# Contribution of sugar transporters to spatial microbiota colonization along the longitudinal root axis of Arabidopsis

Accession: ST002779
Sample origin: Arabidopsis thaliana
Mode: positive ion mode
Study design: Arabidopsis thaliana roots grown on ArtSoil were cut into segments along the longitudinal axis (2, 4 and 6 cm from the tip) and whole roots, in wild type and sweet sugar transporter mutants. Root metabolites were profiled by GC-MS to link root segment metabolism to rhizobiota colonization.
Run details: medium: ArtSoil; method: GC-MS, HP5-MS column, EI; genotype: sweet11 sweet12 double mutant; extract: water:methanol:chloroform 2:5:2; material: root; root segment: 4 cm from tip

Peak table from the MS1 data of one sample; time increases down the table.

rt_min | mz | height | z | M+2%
14.59 | 247.1 | 5.1e3 | - | -
14.59 | 305.1 | 5.1e3 | - | -
14.59 | 276.1 | 2.6e3 | - | -
14.59 | 169.0 | 1.3e3 | - | -
14.59 | 157.0 | 5.9e3 | - | -
14.59 | 319.1 | 4.8e3 | 1 | 19
14.59 | 220.0 | 3.5e3 | - | -
14.59 | 159.0 | 3.3e3 | - | -
14.59 | 277.1 | 2.4e3 | 1 | -
14.59 | 365.1 | 2.3e3 | 1 | 18
14.59 | 221.0 | 2.2e3 | - | -
14.59 | 306.1 | 2.1e3 | - | -
14.59 | 335.1 | 1.9e3 | - | -
14.59 | 142.0 | 1.6e3 | - | -
14.59 | 289.0 | 1.5e3 | - | -
14.59 | 271.0 | 1.3e3 | - | -
14.59 | 406.1 | 1.1e3 | 1 | -
14.59 | 232.0 | 1.0e3 | - | -
14.59 | 172.1 | 6.9e3 | - | -
14.59 | 204.1 | 5.2e3 | - | -
14.59 | 229.1 | 3.4e3 | - | -
14.59 | 158.0 | 3.3e3 | - | -
14.59 | 86.0 | 2.5e3 | - | -
14.59 | 175.0 | 2.4e3 | - | -
14.59 | 257.0 | 1.9e3 | - | -
14.59 | 85.0 | 1.7e3 | - | -
14.59 | 112.9 | 1.5e3 | - | -
14.59 | 435.1 | 1.4e3 | 1 | -
14.59 | 185.0 | 1.3e3 | - | -
14.60 | 190.1 | 7.6e3 | - | -
14.60 | 72.1 | 6.9e3 | - | -
14.60 | 132.0 | 6.1e3 | - | -
14.60 | 174.0 | 5.7e3 | - | -
14.60 | 317.1 | 5.4e3 | - | -
14.60 | 116.0 | 5.1e3 | - | -
14.60 | 101.0 | 4.7e3 | - | -
14.60 | 202.0 | 4.7e3 | - | -
14.60 | 115.0 | 4.2e3 | - | -
14.60 | 259.0 | 3.8e3 | - | -
14.60 | 102.0 | 3.3e3 | - | -
